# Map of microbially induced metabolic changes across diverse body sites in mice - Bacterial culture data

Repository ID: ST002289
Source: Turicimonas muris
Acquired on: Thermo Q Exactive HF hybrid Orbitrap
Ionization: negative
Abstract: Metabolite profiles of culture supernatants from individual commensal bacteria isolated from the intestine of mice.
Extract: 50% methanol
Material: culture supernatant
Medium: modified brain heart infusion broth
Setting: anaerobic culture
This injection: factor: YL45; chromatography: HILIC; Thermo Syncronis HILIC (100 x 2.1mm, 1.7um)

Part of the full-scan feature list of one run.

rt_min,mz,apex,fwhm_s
8.57,155.059,1.7e4,3
8.57,236.022,1.6e4,3
8.57,381.187,1.4e4,4
8.57,209.997,1.4e4,3
8.57,331.124,1.1e4,6
8.58,276.137,1.1e5,4
8.58,420.233,4.4e4,5
8.58,688.349,3.0e4,3
8.58,451.229,2.0e4,4
8.58,698.309,1.2e4,4
8.58,474.182,1.2e4,4
8.59,257.065,4.4e4,3
8.59,203.928,4.3e4,10
8.59,114.949,3.3e4,7
8.59,289.114,2.0e4,3
8.59,400.229,1.8e4,3
8.59,200.934,1.8e4,10
8.59,159.938,1.8e4,10
8.59,430.229,1.5e4,7
8.59,509.163,1.2e4,4
8.59,414.245,1.1e4,3
8.60,644.306,6.8e4,3
8.60,344.090,5.7e4,3
8.60,374.130,4.9e4,3
8.60,373.219,2.1e4,5
8.60,502.250,2.1e4,4
8.60,100.952,1.9e4,12
8.60,312.153,1.9e4,3
8.62,315.202,1.2e5,3
8.62,301.187,1.0e5,4
8.62,488.198,9.7e4,3
8.62,386.239,7.6e4,3
8.62,333.058,6.1e4,3
8.62,372.223,5.5e4,4
8.62,306.093,4.6e4,4
8.62,359.192,4.2e4,3
8.62,207.050,3.7e4,6
8.62,335.156,3.4e4,4
8.62,90.027,2.6e4,104
8.62,168.066,2.1e4,5
8.62,416.250,2.1e4,4
8.62,147.066,2.0e4,6
8.62,341.218,1.8e4,2
8.62,412.255,1.4e4,4
8.62,458.260,1.2e4,3
8.62,274.176,1.2e4,3
8.63,406.218,8.6e4,3
8.63,462.182,5.2e4,3
8.63,201.033,4.2e4,3
8.63,404.140,3.7e4,3
8.63,228.020,3.5e4,3
8.63,224.067,3.3e4,3
8.63,317.145,3.3e4,4
8.63,270.156,2.7e4,3
8.63,500.282,2.3e4,3
8.63,402.234,2.1e4,4
8.63,217.118,2.1e4,4
8.63,444.171,2.0e4,3
8.63,340.161,1.9e4,4
8.63,301.041,1.8e4,3
8.63,84.009,1.7e4,11
8.63,473.271,1.6e4,4
8.63,444.244,1.4e4,5
8.63,401.213,1.1e4,4
8.64,322.043,6.8e4,4
8.64,373.207,6.3e4,4
8.64,326.145,1.7e4,2
8.65,677.335,1.2e5,4
8.65,274.151,5.1e4,3
8.65,172.946,2.8e4,6
8.65,532.235,2.1e4,2
8.65,175.957,1.4e4,21
8.65,358.208,1.3e4,5
8.67,230.125,8.4e4,2
8.67,211.083,4.7e4,3
8.67,100.926,4.5e4,23
8.67,283.103,3.5e4,2
8.67,316.059,3.2e4,3
8.67,300.047,2.3e4,4
8.67,318.129,2.0e4,4
8.67,446.260,1.7e4,5
8.67,259.021,1.5e4,5
8.67,287.171,1.4e4,5
8.67,169.952,1.3e4,6
8.67,312.130,1.2e4,4
8.68,282.119,1.1e5,3
8.68,260.135,9.6e4,3
8.68,362.049,6.3e4,5
8.68,142.928,6.2e4,21
8.68,549.214,3.6e4,3
8.68,455.260,1.6e4,3
8.68,375.114,1.4e4,3
8.68,100.914,1.3e4,5
8.68,115.897,1.2e4,7
8.69,129.936,6.3e4,5
8.69,469.276,5.4e4,5
8.69,114.988,4.9e4,4
8.69,226.965,3.7e4,3
8.69,259.140,3.1e4,5
8.69,128.928,2.7e4,10
8.69,174.925,2.3e4,5
8.69,183.933,1.4e4,6
8.69,102.988,1.4e4,3
8.69,84.938,1.4e4,10
8.69,174.933,1.2e4,10
8.70,201.957,1.1e5,7
8.70,102.932,6.9e4,23
8.70,117.919,6.4e4,7
8.70,145.931,5.5e4,10
8.70,302.145,5.2e4,2
8.70,97.931,2.1e4,7
8.70,163.897,1.8e4,4
8.70,157.967,1.7e4,6
8.70,160.935,1.5e4,4
8.70,177.902,1.1e4,4
8.72,361.171,1.8e4,3
8.72,245.946,1.4e4,8
8.73,301.161,9.3e4,3
8.73,194.905,8.3e4,5
8.73,331.161,5.5e4,3
8.73,273.155,5.4e4,3
8.73,521.173,2.2e4,4
8.73,345.176,1.9e4,5
8.73,540.169,1.2e4,4
8.74,621.198,2.8e4,4
8.74,210.949,1.8e4,4
8.74,492.292,1.3e4,3
8.75,229.936,8.2e4,4
8.75,188.941,3.9e4,4
8.75,241.891,2.4e4,6
8.75,80.963,1.9e4,4
8.75,117.019,1.8e4,31
8.75,314.904,1.5e4,3
8.77,216.927,6.8e4,4
8.77,88.988,6.2e4,5
8.77,292.922,5.8e4,3
8.77,226.829,5.3e4,4
8.77,198.892,5.0e4,4
8.77,147.029,4.9e4,6
8.77,347.155,4.4e4,3
8.77,287.993,4.1e4,4
8.77,296.819,3.5e4,3
8.77,243.930,3.2e4,4
8.77,175.024,2.7e4,5
8.77,203.103,2.6e4,3
8.77,260.124,2.4e4,3
8.77,237.896,2.2e4,4
8.77,202.119,2.2e4,3
8.77,382.074,1.9e4,5
8.77,395.239,1.8e4,4
8.77,186.933,1.6e4,4
8.77,386.275,1.6e4,3
8.77,185.946,1.6e4,4
8.77,390.868,1.5e4,4
8.77,179.884,1.5e4,3
8.77,186.964,1.4e4,4
8.77,224.881,1.4e4,4
8.77,129.019,1.3e4,8
8.77,157.930,1.2e4,4
8.77,364.064,1.2e4,3
8.77,227.936,1.1e4,3
8.78,112.040,8.9e4,6
8.78,190.017,8.5e4,5
8.78,161.045,8.3e4,10
8.78,208.916,7.5e4,4
8.78,278.897,4.8e4,4
8.78,216.853,4.0e4,4
8.78,504.145,3.4e4,5
8.78,145.014,2.8e4,6
8.78,402.197,2.5e4,3
8.78,403.134,2.3e4,7
8.78,149.045,2.2e4,7
8.78,180.930,2.1e4,7
8.78,101.024,1.8e4,8
8.78,251.876,1.5e4,4
8.78,133.014,1.4e4,6
8.78,333.998,1.4e4,5
8.78,306.967,1.3e4,4
8.78,330.869,1.3e4,4
8.78,270.930,1.2e4,4
8.78,115.039,1.2e4,11
8.78,119.975,1.1e4,8
8.79,61.988,8.6e4,8
8.79,165.018,7.7e4,9
8.79,251.912,5.7e4,6
8.79,215.066,2.8e4,7
8.79,159.029,2.3e4,7
8.79,549.177,1.8e4,2
8.79,248.908,1.4e4,4
8.79,180.921,1.2e4,4
8.80,275.124,7.0e4,3
8.80,178.948,6.2e4,7
8.80,296.064,5.7e4,10
8.80,242.942,4.3e4,9
8.80,304.912,4.2e4,5
8.80,96.987,3.9e4,5
8.80,531.192,2.5e4,7
8.80,550.189,1.8e4,4
8.80,515.317,1.7e4,3
8.80,521.675,1.1e4,3
8.81,195.905,1.4e4,7
8.83,117.928,8.7e4,62
8.83,282.156,7.6e4,3
8.84,117.919,4.3e4,4
8.84,114.934,4.2e4,43
8.84,118.926,1.9e4,80
8.85,171.910,7.0e4,13
8.85,273.192,2.6e4,2
8.85,301.198,1.8e4,3
8.85,398.250,1.4e4,3
8.85,100.914,1.2e4,6
8.86,224.802,1.4e4,13
8.89,117.919,6.0e4,3
8.89,145.931,4.3e4,31
8.89,100.914,1.6e4,5
8.89,530.292,1.5e4,2
8.91,132.867,4.2e4,11
8.91,134.864,3.4e4,3
8.91,134.865,2.0e4,13
8.94,97.931,2.8e4,7
8.94,101.941,1.9e4,7
8.94,172.946,1.8e4,22
8.94,273.977,1.7e4,26
8.94,202.957,1.4e4,24
8.95,188.949,2.5e4,17
8.95,157.967,1.8e4,26
8.95,173.962,1.2e4,25
8.96,243.967,8.7e4,22
8.96,100.926,5.8e4,11
8.96,100.914,2.2e4,5
8.96,115.897,1.9e4,8
8.96,245.946,1.7e4,44
8.98,97.931,3.0e4,36
8.98,115.943,1.9e4,16
9.00,115.897,1.8e4,9
9.03,117.919,8.0e4,78
9.03,116.035,2.9e4,105
9.03,119.924,1.5e4,8
9.07,115.897,2.0e4,14
9.07,83.930,1.4e4,18
9.07,174.925,1.3e4,111
9.08,183.933,6.7e4,49
9.08,102.937,2.2e4,67
9.08,145.926,2.0e4,83
9.09,100.926,6.1e4,3
9.09,119.924,1.5e4,64
9.10,119.034,2.6e4,25
9.13,100.926,6.4e4,8
9.13,100.952,2.2e4,6
9.13,115.943,1.9e4,12
9.13,136.862,1.2e4,28
9.14,101.941,2.7e4,15
9.18,102.932,9.4e4,79
9.18,561.156,1.9e4,13
9.19,129.936,3.3e4,102
9.19,189.920,2.8e4,95
9.19,331.106,2.5e4,5
9.21,119.907,2.8e4,14
9.23,100.926,5.0e4,3
9.27,146.921,5.3e4,82
9.27,100.952,2.3e4,24
9.28,114.934,3.4e4,12
9.31,142.928,1.0e5,83
9.31,83.930,1.4e4,6
9.31,286.094,1.3e4,76
9.32,100.926,6.1e4,9
9.32,115.897,1.9e4,6
9.32,158.900,1.3e4,20
9.38,100.926,5.1e4,4
9.38,83.930,1.2e4,11
9.39,146.927,2.1e4,70
9.41,331.106,2.1e4,21
9.41,144.891,1.2e4,39
9.47,101.941,3.0e4,17
9.47,158.900,1.2e4,29
9.47,155.873,1.1e4,49
9.48,137.891,2.1e4,84
9.50,132.900,3.1e4,89
9.51,100.914,2.1e4,17
9.51,115.897,1.8e4,5
9.53,100.926,5.8e4,11
9.53,116.035,3.0e4,30
9.53,114.934,3.0e4,16
9.53,144.066,1.5e4,199
9.53,144.955,1.1e4,20
9.55,100.952,1.6e4,5
9.56,101.941,2.8e4,11
9.57,83.930,1.3e4,11
9.58,100.915,1.8e4,7
9.58,160.935,1.7e4,92
9.62,97.931,2.6e4,8
9.67,116.035,3.5e4,16
9.67,75.008,1.9e4,110
9.69,100.952,1.8e4,8
9.70,135.894,6.7e4,105
9.70,100.926,5.3e4,10
9.70,224.802,1.8e4,80
9.71,136.892,1.5e4,89
9.72,145.931,2.2e4,11
9.72,331.106,1.7e4,11
9.75,96.969,3.7e4,4
9.76,328.808,3.1e4,71
9.76,101.941,2.7e4,8
9.76,114.934,2.6e4,8
9.76,97.931,2.3e4,17
9.77,115.897,1.5e4,14
9.77,179.891,1.2e4,49
9.79,100.926,4.6e4,3
9.80,179.055,1.7e4,11
9.82,117.928,5.3e4,4
9.82,96.969,3.2e4,3
9.82,145.931,1.7e4,5
9.86,96.969,3.3e4,11
9.86,132.867,2.6e4,41
9.86,101.941,2.3e4,18
9.86,352.852,1.2e4,71
9.87,116.035,3.2e4,3
9.89,312.835,4.0e4,68
9.89,145.931,1.7e4,14
9.90,100.926,4.0e4,6
9.93,115.897,1.4e4,21
9.94,117.928,5.5e4,12
9.98,116.035,3.2e4,10
10.01,195.050,1.5e4,51
10.04,100.926,3.3e4,3
10.09,96.969,2.5e4,8
10.10,117.928,4.4e4,9
10.10,100.926,3.5e4,6
10.10,114.934,2.2e4,10
10.11,145.931,1.5e4,26
10.11,146.927,1.3e4,36
10.11,331.106,1.2e4,10
10.13,97.931,1.8e4,42
10.15,207.836,6.1e4,27
10.15,101.941,1.7e4,5
10.18,100.926,3.6e4,3
10.23,117.928,4.3e4,14
10.24,101.941,1.8e4,11
10.25,114.933,1.8e4,4
10.25,331.106,1.2e4,17
10.29,114.934,2.1e4,16
10.30,142.928,5.7e4,15
10.35,100.926,3.3e4,5
10.35,116.035,2.8e4,6
10.35,117.924,1.1e4,42
10.46,116.035,2.5e4,10
10.47,209.833,2.4e4,99
10.49,117.928,3.3e4,8
10.52,205.839,8.2e4,104
10.54,142.928,4.6e4,38
10.56,215.867,7.3e4,104
10.56,217.864,4.3e4,105
10.56,127.870,1.5e4,85
10.56,331.106,1.1e4,20
10.58,125.873,2.5e4,93
10.58,114.934,1.4e4,43
10.58,144.066,1.4e4,56
10.60,225.896,2.7e4,69
10.63,207.836,7.5e4,82
10.70,117.919,3.1e4,5
10.70,117.928,2.9e4,10
10.84,116.035,2.2e4,10
10.85,117.928,2.6e4,14
10.89,195.810,3.9e4,56
10.89,100.926,1.6e4,5
10.91,197.807,4.9e4,57
10.91,257.818,1.5e4,5
10.92,117.919,2.8e4,7
10.94,171.946,1.6e4,5
10.96,171.910,1.6e4,14
10.97,146.923,2.6e4,12
11.00,225.896,2.5e4,23
11.09,117.919,2.5e4,11
11.20,117.919,2.6e4,5
11.23,146.923,2.8e4,17
11.24,116.035,2.4e4,8
11.25,116.920,1.1e5,14
11.28,142.928,3.6e4,21
11.32,116.035,2.5e4,11
11.49,116.035,2.1e4,4
11.49,114.934,1.3e4,15
11.53,100.926,1.4e4,4
11.56,117.928,2.4e4,4
11.64,114.934,1.2e4,8
11.66,116.035,2.1e4,11
11.68,117.928,2.5e4,8
11.71,100.926,1.4e4,5
11.72,117.919,2.9e4,34
11.77,117.928,2.6e4,5
11.81,100.926,1.4e4,4
11.87,116.035,2.3e4,11
